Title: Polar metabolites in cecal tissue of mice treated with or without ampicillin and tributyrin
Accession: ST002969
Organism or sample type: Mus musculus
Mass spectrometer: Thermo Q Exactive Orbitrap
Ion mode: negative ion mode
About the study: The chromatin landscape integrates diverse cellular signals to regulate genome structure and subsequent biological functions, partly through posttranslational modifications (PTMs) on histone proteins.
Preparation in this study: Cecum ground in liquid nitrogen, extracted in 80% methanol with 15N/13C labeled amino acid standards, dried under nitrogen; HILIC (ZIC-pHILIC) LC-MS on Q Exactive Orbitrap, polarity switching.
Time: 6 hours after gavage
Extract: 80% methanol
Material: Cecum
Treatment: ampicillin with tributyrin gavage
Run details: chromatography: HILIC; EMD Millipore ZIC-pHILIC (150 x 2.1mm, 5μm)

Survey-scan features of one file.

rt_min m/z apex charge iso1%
7.24 541.173 3.5e5 1 24
7.24 533.187 2.7e5 1 23
7.24 543.243 5.3e4 1 19
7.24 465.106 5.2e4 - -
7.27 157.052 1.3e5 - -
7.27 186.079 1.3e5 - -
7.27 259.076 1.2e5 - -
7.27 135.044 1.1e5 - -
7.27 206.033 7.4e4 - -
7.27 162.067 6.6e4 - -
7.27 192.034 6.1e4 - -
7.27 161.083 4.9e4 - -
7.27 150.031 4.0e4 - -
7.27 94.041 3.9e4 - -
7.27 466.103 2.0e5 1 18
7.27 625.273 1.1e5 1 34
7.27 540.176 9.1e4 - -
7.27 504.222 4.0e4 1 32
7.30 91.030 3.5e5 - -
7.30 107.045 3.2e5 - -
7.30 133.052 2.0e5 - -
7.30 159.068 1.8e5 - -
7.30 171.068 1.8e5 - -
7.30 131.037 1.8e5 - -
7.30 147.067 1.5e5 - -
7.30 122.036 1.5e5 - -
7.30 90.010 1.0e5 - -
7.30 121.041 8.6e4 - -
7.30 348.102 7.0e4 - -
7.30 172.063 6.9e4 - -
7.30 94.005 5.6e4 - -
7.30 135.031 5.6e4 - -
7.30 160.052 4.8e4 - -
7.30 213.089 4.8e4 - -
7.30 158.047 4.7e4 - -
7.30 133.041 4.3e4 - -
7.31 636.289 6.1e4 1 30
7.33 349.002 2.2e5 1 19
7.33 61.008 1.4e5 - -
7.33 295.609 9.8e4 - -
7.33 145.014 7.5e4 - -
7.33 312.634 4.3e4 - -
7.34 458.263 1.7e5 1 25
7.34 487.199 1.2e5 1 23
7.34 467.168 8.9e4 1 24
7.36 253.051 2.1e5 - -
7.36 121.030 1.3e5 - -
7.36 202.051 6.5e4 - -
7.36 206.997 4.2e4 - -
7.37 592.226 5.6e4 1 33
7.39 93.046 3.0e5 - -
7.39 135.945 7.3e4 - -
7.39 194.049 5.4e4 - -
7.39 119.062 4.3e4 - -
7.39 228.051 4.0e4 - -
7.40 697.213 6.3e4 1 43
7.42 121.052 2.2e5 - -
7.42 227.104 2.2e5 1 13
7.42 111.009 2.0e5 - -
7.42 66.010 2.0e5 - -
7.42 108.020 1.3e5 - -
7.42 122.036 1.1e5 - -
7.42 81.046 1.1e5 - -
7.42 93.010 8.4e4 - -
7.42 198.078 6.1e4 - -
7.42 202.073 6.1e4 - -
7.42 189.078 5.3e4 - -
7.42 107.038 4.9e4 - -
7.42 190.073 4.4e4 - -
7.42 108.040 4.3e4 - -
7.42 110.044 4.2e4 - -
7.42 254.054 4.0e4 - -
7.42 135.068 3.9e4 - -
7.46 146.072 7.7e4 - -
7.46 146.036 4.2e4 - -
7.46 525.271 6.8e4 1 37
7.46 558.269 5.3e4 2 61
7.49 61.008 1.1e5 - -
7.49 505.100 3.2e5 1 24
7.49 578.247 2.2e5 1 31
7.52 91.030 2.1e5 - -
7.52 288.620 1.9e5 2 32
7.52 117.997 1.2e5 - -
7.52 61.997 9.3e4 - -
7.52 563.162 5.0e4 1 27
7.55 91.040 2.3e5 - -
7.55 110.976 2.3e5 - -
7.55 60.978 1.5e5 - -
7.55 117.056 7.1e4 - -
7.55 255.099 6.6e4 - -
7.56 581.272 8.3e4 2 65
7.56 476.207 5.7e4 1 21
7.56 603.230 4.6e4 1 29
7.56 698.811 4.2e4 - -
7.58 164.986 3.8e5 - -
7.58 148.062 7.5e4 - -
7.58 301.104 4.9e4 - -
7.59 479.229 4.2e4 - -
7.61 72.994 1.9e5 - -
7.61 131.036 1.4e5 - -
